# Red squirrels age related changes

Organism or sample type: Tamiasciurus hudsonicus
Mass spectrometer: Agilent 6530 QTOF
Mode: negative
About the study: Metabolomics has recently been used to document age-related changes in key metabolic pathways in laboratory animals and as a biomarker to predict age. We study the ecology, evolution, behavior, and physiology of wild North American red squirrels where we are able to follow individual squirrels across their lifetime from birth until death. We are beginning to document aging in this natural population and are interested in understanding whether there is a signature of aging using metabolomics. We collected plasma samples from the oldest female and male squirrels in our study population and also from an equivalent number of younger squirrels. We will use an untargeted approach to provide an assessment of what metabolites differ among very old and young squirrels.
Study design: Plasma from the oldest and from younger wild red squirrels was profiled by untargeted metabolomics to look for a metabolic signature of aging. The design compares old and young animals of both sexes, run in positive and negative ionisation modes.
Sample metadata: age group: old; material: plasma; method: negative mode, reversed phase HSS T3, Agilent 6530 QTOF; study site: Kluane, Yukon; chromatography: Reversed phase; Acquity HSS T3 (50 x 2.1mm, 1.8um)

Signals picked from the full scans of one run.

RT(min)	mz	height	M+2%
0.75	412.892	2.3e3	-
0.75	568.944	1.7e3	-
0.75	369.002	1.6e3	-
0.75	294.815	1.3e3	-
0.76	288.987	5.5e3	-
0.76	156.915	3.3e3	-
0.76	354.933	3.1e3	-
0.76	212.875	2.9e3	-
0.76	236.857	2.4e3	-
0.76	430.918	2.3e3	-
0.77	214.875	2.2e3	-
0.77	134.866	1.7e3	-
0.77	292.818	1.7e3	-
0.77	132.868	1.6e3	-
0.77	151.006	6.8e3	-
0.77	160.842	5.2e3	-
0.77	162.839	4.7e3	-
0.77	234.859	3.4e3	-
0.78	260.023	3.6e3	-
0.78	289.065	2.2e3	-
0.78	226.965	1.9e3	-
0.78	186.980	1.6e3	-
0.79	176.900	2.4e3	-
0.79	212.952	1.8e3	-
0.79	194.931	1.5e3	-
0.80	164.947	7.1e3	-
0.80	206.002	1.6e3	-
0.80	274.868	1.6e3	-
0.80	205.839	1.4e3	-
0.80	102.957	1.4e3	-
0.81	206.961	5.5e3	-
0.81	274.944	2.0e3	-
0.81	260.879	2.0e3	-
0.81	71.014	1.7e3	-
0.81	318.835	1.7e3	-
0.82	148.042	4.6e3	-
0.82	252.964	3.5e3	-
0.82	213.888	6.0e3	-
0.82	157.020	6.0e3	-
0.82	166.017	4.2e3	-
0.82	328.922	1.7e3	-
0.83	115.004	6.9e3	-
0.83	199.024	6.5e3	-
0.83	215.886	3.9e3	-
0.83	388.099	3.8e3	-
0.83	288.917	2.6e3	-
0.83	171.009	2.0e3	-
0.83	285.086	1.4e3	-
0.84	254.982	7.8e3	-
0.84	260.993	2.8e3	-
0.84	263.979	2.0e3	-
0.84	318.963	1.8e3	-
0.85	258.997	6.8e3	-
0.85	146.077	5.6e3	-
0.85	256.043	2.6e3	-
0.86	320.988	6.8e3	-
0.86	342.969	2.8e3	-
0.86	371.010	2.4e3	-
0.86	231.961	2.4e3	-
0.86	230.958	2.4e3	-
0.86	303.033	2.0e3	-
0.86	425.067	1.6e3	-
0.86	290.911	1.3e3	-
0.87	381.036	2.0e3	-
0.87	164.836	1.7e3	-
0.87	276.961	1.7e3	-
0.87	238.893	1.3e3	-
0.87	305.003	1.3e3	-
0.87	203.024	2.7e3	-
0.87	247.048	1.3e3	-
0.88	193.069	2.9e3	-
0.88	323.008	1.8e3	-
0.89	113.022	4.6e3	-
0.89	305.942	3.3e3	-
0.89	352.061	3.1e3	-
0.89	221.015	2.3e3	-
0.89	306.940	1.7e3	-
0.89	327.927	1.4e3	-
0.90	185.994	8.1e3	-
0.90	372.104	5.9e3	-
0.90	131.044	4.2e3	-
0.90	187.991	3.1e3	-
0.90	367.936	2.3e3	-
0.90	298.010	2.2e3	-
0.90	194.928	2.1e3	-
0.90	399.008	1.9e3	-
0.90	130.040	1.8e3	-
0.91	164.012	7.3e3	-
0.91	296.042	5.7e3	-
0.91	233.032	2.6e3	-
0.91	359.999	2.3e3	-
0.91	351.056	2.1e3	-
0.91	204.968	2.0e3	-
0.91	264.071	1.7e3	-
0.92	167.011	5.9e3	-
0.92	286.947	5.8e3	-
0.92	318.022	3.4e3	-
0.92	165.037	1.8e3	-
0.92	406.898	1.7e3	-
0.92	313.046	6.7e3	-
